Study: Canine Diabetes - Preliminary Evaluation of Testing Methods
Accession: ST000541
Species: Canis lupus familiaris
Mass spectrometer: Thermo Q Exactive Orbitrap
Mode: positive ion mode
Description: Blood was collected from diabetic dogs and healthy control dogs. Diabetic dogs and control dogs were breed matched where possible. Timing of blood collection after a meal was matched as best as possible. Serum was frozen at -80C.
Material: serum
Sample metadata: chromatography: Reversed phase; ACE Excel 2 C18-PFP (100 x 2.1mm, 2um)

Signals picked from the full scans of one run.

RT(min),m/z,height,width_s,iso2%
0.67,594.759,6.2e5,2,-
0.67,472.808,5.7e5,2,-
0.67,530.767,5.1e5,2,-
0.67,722.704,4.6e5,1,-
0.67,598.754,4.0e5,1,-
0.67,656.713,3.7e5,2,-
0.67,652.718,3.1e5,2,-
0.67,724.700,2.7e5,1,-
0.67,782.659,2.5e5,1,-
0.67,710.678,2.2e5,2,-
0.67,838.620,2.0e5,1,-
0.67,185.068,1.7e5,1,-
0.67,209.894,1.7e5,2,-
0.68,462.779,8.7e5,2,-
0.68,586.728,8.3e5,2,60
0.68,278.874,7.6e5,2,-
0.68,584.731,5.4e5,2,-
0.68,644.686,5.4e5,2,-
0.68,712.675,4.7e5,2,-
0.68,646.684,4.2e5,2,-
0.68,714.672,3.4e5,2,-
0.68,209.090,3.1e5,3,-
0.68,772.629,2.7e5,2,-
0.68,770.632,2.7e5,2,-
0.68,840.616,1.9e5,1,-
0.68,648.680,1.8e5,2,-
0.68,518.741,1.1e6,2,-
0.68,520.738,7.9e5,2,-
0.68,516.743,7.1e5,2,-
0.68,578.696,5.7e5,2,-
0.68,328.801,3.1e5,2,-
0.68,762.601,2.5e5,2,-
0.68,642.690,2.4e5,2,-
0.68,602.701,2.1e5,2,-
0.68,496.686,1.8e5,2,-
0.68,380.769,1.2e6,2,-
0.68,336.833,1.1e6,2,-
0.68,442.721,8.5e5,2,-
0.68,568.667,5.2e5,2,-
0.68,506.715,4.6e5,2,-
0.68,634.657,4.2e5,2,-
0.68,702.646,3.9e5,2,-
0.68,396.788,3.7e5,2,-
0.68,444.718,3.5e5,2,-
0.68,512.706,3.3e5,2,-
0.68,454.747,3.2e5,2,-
0.68,570.664,3.0e5,2,-
0.68,694.613,2.9e5,2,-
0.68,564.673,2.6e5,2,-
0.68,626.625,2.5e5,2,-
0.68,624.628,2.3e5,2,-
0.68,532.717,2.2e5,1,-
0.68,638.650,2.1e5,1,-
0.68,166.906,2.1e5,2,-
0.68,696.611,2.0e5,2,-
0.68,752.571,1.9e5,2,-
0.68,280.826,1.3e6,2,-
0.68,384.763,1.2e6,2,-
0.68,440.724,1.1e6,2,-
0.68,452.750,1.1e6,2,-
0.68,448.756,1.0e6,2,-
0.68,508.712,9.1e5,2,-
0.68,510.709,7.5e5,2,-
0.68,408.768,7.4e5,2,-
0.68,576.699,7.3e5,2,-
0.68,338.784,6.0e5,2,-
0.68,406.771,5.5e5,2,-
0.68,566.670,5.5e5,2,-
0.68,438.727,5.3e5,2,-
0.68,636.654,4.4e5,2,-
0.68,574.701,4.1e5,2,-
0.68,704.642,4.0e5,2,-
0.68,476.756,3.6e5,2,-
0.68,270.843,2.6e5,2,-
0.68,522.734,2.6e5,2,-
0.68,524.686,2.5e5,2,-
0.68,484.788,2.2e5,2,-
0.68,544.744,2.1e5,2,-
0.68,526.684,2.1e5,2,-
0.68,632.660,2.1e5,2,-
0.68,464.775,2.0e5,2,-
0.68,760.605,2.0e5,2,-
0.68,294.849,2.0e5,2,-
0.68,594.670,1.9e5,1,-
0.68,820.557,1.7e5,2,-
0.69,290.854,1.2e6,2,-
0.69,292.851,8.9e5,2,-
0.69,350.810,8.6e5,2,-
0.69,348.813,8.1e5,2,-
0.69,340.781,7.6e5,2,-
0.69,122.924,7.3e5,2,-
0.69,358.842,6.8e5,2,-
0.69,226.862,6.0e5,2,-
0.69,418.797,5.8e5,2,-
0.69,156.877,5.4e5,2,-
0.69,360.839,5.2e5,2,-
0.69,410.766,4.6e5,2,-
0.69,466.727,3.9e5,2,-
0.69,396.743,3.3e5,2,-
0.69,468.724,2.8e5,2,-
0.69,580.692,2.7e5,2,-
0.69,464.730,2.5e5,2,-
0.69,79.990,2.3e5,3,-
0.69,692.617,2.2e5,2,-
0.69,486.785,2.2e5,2,-
0.69,592.674,2.2e5,1,-
0.69,458.695,2.2e5,1,-
0.69,536.712,2.0e5,2,-
0.69,90.954,1.8e5,2,-
0.69,355.056,8.0e5,1,-
0.69,114.893,7.2e5,2,-
0.69,124.037,6.8e5,2,-
0.69,416.800,6.2e5,2,-
0.69,268.027,5.6e5,1,-
0.69,164.909,5.6e5,2,-
0.69,255.977,5.2e5,1,-
0.69,284.820,4.9e5,2,-
0.69,265.087,4.8e5,1,-
0.69,336.015,3.7e5,1,-
0.69,135.977,3.6e5,1,-
0.69,183.110,3.0e5,1,-
0.69,248.870,3.0e5,2,-
0.69,534.714,2.8e5,2,-
0.69,474.759,2.8e5,2,-
0.69,238.841,2.7e5,1,-
0.69,115.036,2.7e5,4,-
0.69,202.068,2.5e5,1,-
0.69,240.838,2.1e5,1,-
0.69,285.987,1.9e5,1,-
0.69,179.090,1.1e6,1,-
0.69,398.740,5.2e5,2,-
0.69,500.680,4.5e5,2,-
0.69,386.759,3.9e5,2,-
0.69,165.987,3.2e5,2,-
0.69,138.052,3.1e5,1,-
0.69,456.698,3.0e5,2,-
0.69,180.074,2.6e5,1,-
0.69,502.676,2.5e5,2,-
0.69,100.917,2.2e5,2,-
0.69,192.998,2.1e5,2,-
0.69,245.949,1.7e5,1,-
0.70,211.141,1.2e6,1,-
0.70,154.880,8.0e5,2,-
0.70,271.039,7.0e5,1,-
0.70,558.638,3.1e5,2,-
0.70,560.635,2.3e5,2,-
0.70,556.641,2.1e5,2,-
0.70,112.037,2.0e5,2,-
0.70,104.992,1.8e5,1,-
0.70,270.797,1.3e6,1,-
0.70,490.651,1.2e6,1,-
0.70,376.731,1.1e6,1,-
0.70,488.654,1.1e6,1,-
0.70,212.839,1.1e6,2,-
0.70,214.836,9.7e5,2,-
0.70,116.070,9.5e5,1,-
0.70,274.791,8.9e5,1,-
0.70,434.689,8.8e5,1,-
0.70,330.752,8.7e5,1,-
0.70,388.711,8.6e5,1,-
0.70,428.698,8.3e5,1,-
0.70,390.708,7.1e5,1,-
0.70,332.749,6.2e5,1,-
0.70,157.073,6.1e5,1,-
0.70,448.666,6.0e5,1,-
0.70,446.670,6.0e5,1,-
0.70,492.648,5.4e5,1,-
0.70,130.097,5.3e5,1,-
0.70,328.755,5.2e5,1,-
0.70,216.833,4.4e5,1,-
0.70,386.714,4.4e5,1,-
0.70,207.971,3.9e5,1,-
0.70,257.998,3.5e5,1,-
0.70,450.664,3.3e5,1,-
0.70,158.092,2.9e5,2,-
0.70,276.788,2.9e5,1,-
0.70,287.899,2.4e5,1,-
0.70,494.842,1.2e6,1,-
0.70,177.024,1.1e6,2,-
0.70,84.044,1.1e6,1,-
0.70,126.102,1.1e6,1,-
0.70,496.839,7.4e5,1,-
0.70,492.844,7.2e5,1,-
0.70,162.160,7.2e5,1,-
0.70,164.074,6.2e5,1,-
0.70,96.068,5.2e5,1,-
0.70,109.076,4.7e5,1,-
0.70,227.943,3.7e5,1,-
0.70,171.017,3.1e5,1,-
0.70,285.901,3.0e5,1,-
0.70,205.154,2.7e5,1,-
0.70,255.059,2.6e5,1,-
0.70,174.123,2.5e5,1,-
0.70,202.747,2.4e5,1,-
0.70,203.353,2.3e5,1,-
0.70,330.994,2.0e5,1,-
0.71,306.957,1.4e6,1,-
0.71,308.953,9.1e5,1,-
0.71,172.057,8.4e5,1,-
0.71,364.915,7.8e5,1,-
0.71,250.996,7.0e5,1,-
0.71,366.912,6.9e5,1,-
0.71,380.921,6.5e5,1,-
0.71,322.963,5.9e5,1,-
0.71,221.988,4.4e5,1,-
0.71,259.027,4.2e5,2,-
0.71,328.997,4.2e5,1,-
0.71,167.021,3.9e5,2,-
0.71,424.871,3.8e5,1,-
0.71,499.033,3.8e5,1,-
0.71,316.985,3.6e5,1,-
0.71,334.942,3.5e5,1,-
0.71,202.753,3.0e5,1,-
0.71,482.828,3.0e5,1,-
0.71,185.960,2.5e5,1,-
0.71,336.940,2.4e5,1,-
0.71,221.063,2.4e5,1,-
0.71,484.826,2.1e5,1,-
0.71,276.984,2.1e5,1,-
0.71,244.078,7.4e5,1,-
0.71,429.062,6.1e5,1,-
0.71,371.103,6.0e5,1,-
0.71,124.897,5.1e5,1,-
0.71,214.056,4.6e5,1,-
0.71,350.049,3.7e5,1,-
0.71,256.102,2.9e5,1,-
0.71,417.048,2.4e5,1,-
0.71,329.035,2.3e5,1,-
0.71,316.054,2.0e5,1,-
0.71,271.077,8.2e5,1,-
0.71,205.067,8.0e5,2,-
0.71,337.108,7.2e5,1,-
0.71,359.090,7.0e5,1,-
0.71,304.960,2.3e5,1,-
0.71,355.153,2.3e5,1,-
0.72,116.034,1.7e5,1,-
0.72,265.069,1.1e6,2,-
0.72,187.030,7.9e5,2,-
0.72,186.035,5.7e5,2,-
0.72,96.067,3.7e5,1,-
0.72,88.039,2.8e5,3,-
0.72,171.089,1.3e6,2,-
0.72,206.124,1.2e6,1,-
0.72,114.562,1.0e6,1,-
0.72,342.138,8.3e5,2,-
0.72,115.075,8.1e5,12,-
0.72,349.121,6.1e5,2,-
0.72,134.045,3.4e5,2,-
0.72,139.075,2.7e5,3,-
0.72,116.052,2.0e5,2,-
0.73,224.113,4.2e5,2,-
0.73,81.033,3.4e5,2,-
0.73,91.039,2.2e5,1,-
0.73,413.083,2.1e5,1,-
0.73,121.062,1.8e5,1,-
0.73,99.044,9.3e5,23,-
0.73,290.074,6.6e5,2,-
0.73,247.059,4.2e5,1,-
0.73,157.122,4.2e5,24,-
0.73,210.087,4.0e5,2,-
0.73,168.065,3.8e5,2,-
0.73,289.091,3.0e5,2,-
0.73,183.086,2.9e5,2,-
0.73,109.076,2.7e5,2,-
0.73,204.086,1.0e6,2,-
0.73,293.144,3.4e5,1,-
0.73,171.137,2.9e5,22,-
0.73,162.075,2.5e5,2,-
0.73,337.171,2.0e5,1,-
0.73,360.148,1.9e5,1,-
0.74,357.106,5.1e5,1,-
0.74,131.047,2.2e5,2,-
0.74,445.084,2.1e5,2,-
0.74,380.106,1.9e5,2,-
0.74,390.104,1.2e6,2,-
0.74,154.047,8.5e5,2,-
0.74,343.123,3.3e5,2,-
0.74,129.066,3.0e5,3,-
0.74,155.106,2.8e5,23,-
0.74,407.075,2.6e5,1,-
0.74,300.128,2.1e5,1,-
0.74,263.072,3.7e5,2,-
0.74,468.140,5.1e5,1,-
0.74,229.048,2.4e5,2,-
0.74,332.144,1.7e5,2,-
0.75,296.065,5.6e5,2,-
0.75,177.123,5.1e5,2,-
0.75,263.085,4.1e5,2,-
0.75,252.107,3.3e5,2,-
0.75,245.074,1.2e6,2,-
0.75,175.082,5.1e5,1,-
0.75,240.131,3.8e5,2,-
0.75,95.060,3.1e5,2,-
0.75,334.103,2.4e5,1,-
0.75,446.158,2.1e5,1,-
0.75,212.102,1.7e5,2,-
0.75,205.154,1.0e6,2,-
0.75,309.128,6.8e5,3,-
0.75,263.111,6.3e5,2,-
0.75,170.042,5.6e5,3,-
0.75,312.121,1.7e5,1,-
0.76,83.022,6.9e5,5,-
0.76,302.134,3.7e5,2,-
0.76,210.968,1.7e5,1,-
0.76,353.080,7.1e5,1,9
0.76,331.097,3.6e5,2,-
0.77,373.179,9.0e5,2,-
0.77,363.130,6.2e5,1,-
0.77,186.074,3.3e5,4,-
0.77,70.065,3.2e5,1,-
0.77,144.992,2.5e5,9,-
0.77,305.113,8.9e5,1,-
0.77,265.022,4.2e5,3,-
0.77,358.207,3.5e5,1,-
0.77,315.201,2.7e5,1,-
0.77,177.134,2.3e5,1,-
0.77,164.128,1.3e6,1,-
0.77,315.163,1.2e6,1,-
0.77,156.042,1.2e6,1,-
0.77,220.066,9.0e5,2,-
0.77,210.016,6.5e5,2,-
0.77,217.129,3.6e5,1,-
0.77,181.008,2.2e5,1,-
0.77,385.112,1.9e5,1,-
0.78,113.071,8.5e5,2,-
0.78,351.197,6.3e5,2,-
0.78,180.043,4.1e5,2,-
0.78,70.065,4.0e5,2,-
0.78,341.148,3.6e5,2,-
0.78,201.983,3.6e5,3,-
0.78,127.112,2.5e5,6,-
0.78,185.153,1.9e5,5,-
0.78,255.107,1.9e5,2,-
0.78,149.026,1.0e6,3,-
0.78,75.044,9.4e5,2,-
0.78,177.099,6.2e5,2,-
0.78,74.023,4.2e5,3,-
0.78,281.206,3.9e5,1,-
0.78,273.120,2.6e5,1,-
0.78,357.069,2.1e5,2,-
0.78,379.095,1.9e5,1,-
0.78,177.007,1.0e6,2,-
0.78,119.034,8.3e5,2,-
0.78,114.055,4.6e5,9,-
0.78,133.097,3.0e5,3,-
0.78,130.098,2.4e5,2,-
0.78,265.998,1.9e5,2,-
0.78,182.950,1.9e5,1,-
0.78,114.091,1.7e5,5,-
0.78,98.060,1.7e5,3,-
0.78,269.054,1.7e5,1,-
0.79,156.036,2.9e5,2,-
0.79,365.104,2.3e5,2,-
0.79,219.083,2.2e5,2,-
0.79,163.071,1.9e5,2,-
0.79,91.039,1.7e5,2,-
0.79,112.028,3.7e5,1,-
0.79,86.060,2.7e5,7,-
0.79,113.096,2.4e5,10,-
0.79,192.979,2.3e5,2,-
0.79,141.127,2.0e5,9,-
0.79,113.023,4.3e5,301,-
0.79,95.523,3.6e5,2,-
0.79,289.044,3.3e5,2,-
0.79,153.012,1.7e5,1,-
0.80,310.112,9.6e5,3,-
0.80,203.015,8.4e5,2,-
0.80,160.048,6.8e5,2,-
0.80,129.091,6.5e5,50,-
0.80,332.094,3.2e5,2,-
0.80,122.032,2.5e5,2,-
0.80,197.007,1.9e5,1,-
0.80,182.029,1.9e5,2,-
0.80,153.127,1.7e5,5,-
0.80,145.026,7.8e5,2,-
0.80,148.096,7.1e5,2,-
0.80,317.095,6.1e5,2,-
0.80,223.191,4.4e5,3,-
0.80,238.991,4.0e5,2,-
0.80,224.048,3.2e5,1,-
0.80,355.041,2.2e5,2,-
0.80,361.058,2.1e5,1,-
0.80,131.056,9.8e5,2,-
0.80,111.080,3.4e5,22,-
0.80,231.083,3.1e5,2,-
0.80,292.102,2.7e5,2,-
0.80,168.043,1.8e5,2,-
0.81,257.046,1.1e6,2,-
0.81,189.033,4.7e5,2,-
0.81,73.040,3.8e5,2,-
0.81,268.056,3.5e5,2,-
0.81,99.019,3.4e5,2,-
0.81,186.011,3.2e5,2,-
0.81,141.071,3.1e5,2,-
0.81,178.089,2.6e5,2,-
0.81,223.045,2.1e5,1,-
0.81,391.017,2.0e5,1,-
0.81,274.091,1.9e5,1,-
0.81,178.024,1.3e6,2,-
0.81,243.003,9.1e5,2,-
